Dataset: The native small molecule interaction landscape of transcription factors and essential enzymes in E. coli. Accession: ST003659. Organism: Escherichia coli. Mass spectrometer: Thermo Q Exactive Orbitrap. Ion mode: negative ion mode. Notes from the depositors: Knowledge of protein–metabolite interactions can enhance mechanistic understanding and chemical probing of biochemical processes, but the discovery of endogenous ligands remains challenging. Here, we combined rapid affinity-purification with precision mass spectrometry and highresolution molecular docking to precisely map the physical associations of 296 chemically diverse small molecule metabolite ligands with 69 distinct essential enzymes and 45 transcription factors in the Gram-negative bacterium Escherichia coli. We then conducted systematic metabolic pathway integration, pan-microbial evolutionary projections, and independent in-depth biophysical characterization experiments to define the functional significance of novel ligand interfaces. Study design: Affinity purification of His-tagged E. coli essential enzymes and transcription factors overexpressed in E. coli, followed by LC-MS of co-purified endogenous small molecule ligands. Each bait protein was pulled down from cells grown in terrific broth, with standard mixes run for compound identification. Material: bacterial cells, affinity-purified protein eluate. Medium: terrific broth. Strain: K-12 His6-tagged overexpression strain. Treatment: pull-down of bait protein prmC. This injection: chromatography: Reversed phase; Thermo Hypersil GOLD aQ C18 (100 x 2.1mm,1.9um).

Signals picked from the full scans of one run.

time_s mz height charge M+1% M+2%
451 353.200 3.4e5 - - -
452 196.983 4.0e6 1 5 -
452 218.985 1.4e6 - - -
452 156.012 8.6e5 - - -
452 356.000 6.9e5 - - -
452 402.006 4.7e5 - - -
452 385.177 4.1e5 - - -
452 399.990 2.3e5 - - -
452 136.006 2.1e5 - - -
453 325.184 3.1e7 1 20 4
453 281.248 5.6e6 1 17 -
453 293.179 2.4e6 1 14 -
453 421.226 6.2e5 - - -
453 183.010 2.2e5 - - -
453 768.491 1.8e5 1 48 -
453 397.225 1.7e5 - - -
454 269.248 3.0e6 1 17 2
454 788.974 7.1e5 - - -
454 425.109 4.8e5 1 22 -
455 163.060 7.6e5 - - -
455 279.123 5.7e5 - - -
455 299.258 2.3e5 - - -
455 133.065 1.6e5 - - -
457 193.071 4.1e5 - - -
458 485.278 4.8e5 1 24 -
459 529.304 5.3e5 1 28 -
459 573.331 4.0e5 - - -
460 339.199 6.6e6 1 21 4
460 135.044 2.6e6 1 8 -
460 617.357 2.3e5 - - -
460 359.262 1.4e5 - - -
461 347.243 7.9e5 1 19 -
463 307.195 3.1e5 - - -
465 267.091 3.8e6 - - -
465 337.205 3.1e6 1 17 -
465 251.059 1.0e6 - - -
465 413.196 4.4e5 1 28 -
465 269.087 4.1e5 - - -
465 295.264 3.4e5 - - -
466 268.090 4.1e5 - - -
467 135.893 2.5e5 - - -
469 283.264 1.0e8 1 19 2
469 134.893 2.3e6 - - -
469 136.890 7.3e5 - - -
469 473.282 7.2e5 - - -
469 389.254 6.0e5 - - -
469 231.087 4.0e5 - - -
469 423.384 3.3e5 - - -
469 417.249 2.2e5 - - -
469 277.129 1.9e5 - - -
469 125.899 1.7e5 - - -
469 353.215 1.4e5 - - -
470 381.231 2.8e6 1 20 -
472 165.040 1.3e6 - - -
472 321.210 1.2e6 - - -
472 239.059 7.7e5 - - -
472 223.028 5.7e5 - - -
472 117.018 1.4e5 - - -
473 313.078 1.5e6 - - -
473 425.257 1.2e6 - - -
473 314.077 2.8e5 - - -
473 297.047 2.3e5 - - -
473 315.075 2.1e5 - - -
476 469.283 6.2e5 1 27 -
477 513.309 2.9e5 - - -
482 297.279 2.3e5 - - -
483 365.236 5.1e5 - - -
488 409.262 2.5e5 - - -
490 235.170 1.5e5 - - -
491 389.218 1.6e5 - - -
492 311.295 1.7e6 1 20 -
492 295.122 6.9e5 - - -
494 465.430 2.5e5 1 32 -
494 207.138 1.4e5 - - -
495 375.275 3.8e5 - - -
497 341.109 3.3e5 - - -
497 364.270 3.2e5 1 22 -
500 193.071 2.9e6 - - -
500 267.091 2.4e6 - - -
500 165.040 2.2e6 - - -
500 251.059 7.3e5 - - -
500 149.008 5.9e5 - - -
500 194.071 2.9e5 - - -
500 269.087 2.5e5 - - -
500 268.090 2.4e5 - - -
500 166.039 2.3e5 - - -
500 513.342 2.1e5 - - -
500 385.259 2.0e5 - - -
500 557.369 1.6e5 - - -
500 177.040 1.5e5 - - -
501 146.023 1.6e5 - - -
503 1073.653 1.3e6 1 66 24
503 1117.680 9.5e5 1 64 22
503 1161.706 6.1e5 1 69 28
503 721.444 4.2e5 1 52 -
503 1205.732 3.9e5 1 66 -
503 1249.758 2.5e5 1 61 -
503 1293.783 1.5e5 - - -
504 205.159 6.1e6 1 16 -
504 897.549 2.7e6 1 56 18
504 853.523 2.5e6 1 50 14
504 941.575 2.4e6 1 57 19
504 985.601 2.3e6 1 57 19
504 809.497 1.9e6 1 49 13
504 1029.627 1.7e6 1 64 21
504 765.470 1.0e6 1 49 -
504 297.047 6.4e5 - - -
508 329.288 1.4e7 1 20 4
508 327.308 1.4e7 1 21 3
508 955.591 6.3e5 1 51 -
508 911.565 6.0e5 1 53 -
508 867.539 5.5e5 1 51 -
508 999.618 5.2e5 1 61 -
508 823.513 4.1e5 1 52 -
508 1043.643 3.9e5 1 60 -
508 357.283 3.6e5 - - -
508 345.283 3.4e5 - - -
508 343.267 3.2e5 - - -
508 1087.670 2.5e5 - - -
508 779.486 2.2e5 - - -
508 401.327 2.1e5 - - -
508 371.065 2.0e5 - - -
509 391.234 5.2e5 1 25 -
509 152.967 2.6e5 - - -
509 343.303 1.5e5 - - -
510 387.275 2.1e6 1 26 11
510 219.175 1.5e6 1 17 -
510 408.267 4.0e5 - - -
510 659.401 2.2e5 - - -
512 615.374 2.4e5 - - -
512 108.995 1.5e5 - - -
512 617.390 1.4e5 - - -
515 329.251 7.0e5 - - -
515 169.031 4.7e5 - - -
515 527.323 1.6e5 - - -
515 387.239 1.6e5 - - -
517 407.265 1.6e6 - - -
517 323.153 6.8e5 - - -
517 481.283 2.5e5 - - -
517 169.998 1.5e5 - - -
518 405.286 3.6e7 1 28 6
518 331.267 5.8e6 1 20 3
518 168.998 1.3e6 - - -
518 150.988 8.3e5 - - -
518 403.270 8.0e5 1 28 -
518 339.326 7.2e5 - - -
518 404.309 4.8e5 - - -
518 228.965 3.3e5 - - -
518 449.221 2.7e5 - - -
518 385.296 2.2e5 - - -
518 330.255 1.7e5 - - -
518 463.238 1.6e5 - - -
518 390.257 1.6e5 - - -
519 478.327 2.4e5 - - -
519 467.286 2.0e5 - - -
521 449.294 3.7e5 - - -
521 432.296 2.9e5 - - -
521 419.301 2.8e5 - - -
521 419.265 2.7e5 - - -
522 403.306 1.8e6 - - -
522 172.957 8.7e5 - - -
522 154.946 5.8e5 - - -
522 408.286 5.0e5 - - -
522 466.254 3.2e5 - - -
522 507.478 3.0e5 - - -
522 433.316 2.7e5 - - -
522 467.231 2.2e5 - - -
522 447.242 1.8e5 - - -
522 131.034 1.5e5 - - -
522 203.092 1.4e5 - - -
523 437.240 2.3e5 - - -
523 341.160 1.4e5 - - -
524 167.019 9.4e5 - - -
525 367.197 3.2e5 - - -
525 321.192 3.1e5 - - -
525 465.270 3.1e5 - - -
525 193.071 1.8e5 - - -
525 541.250 1.7e5 - - -
526 465.252 9.8e5 - - -
526 483.263 6.6e5 - - -
526 175.060 1.9e5 - - -
526 462.295 1.6e5 - - -
527 477.325 7.1e5 - - -
527 395.388 2.8e5 - - -
527 265.261 1.5e5 - - -
530 719.486 6.7e5 - - -
532 697.291 1.2e6 1 44 -
532 681.295 7.8e5 - - -
532 433.244 1.8e5 - - -
537 140.985 8.7e5 - - -
537 481.302 3.6e5 - - -
537 523.239 2.0e5 - - -
538 375.257 7.4e5 1 21 -
538 461.294 5.7e5 - - -
538 793.568 3.4e5 1 81 -
538 484.264 2.5e5 - - -
538 525.328 2.2e5 - - -
538 717.569 1.7e5 - - -
545 409.245 1.7e5 - - -
546 250.144 3.1e5 - - -
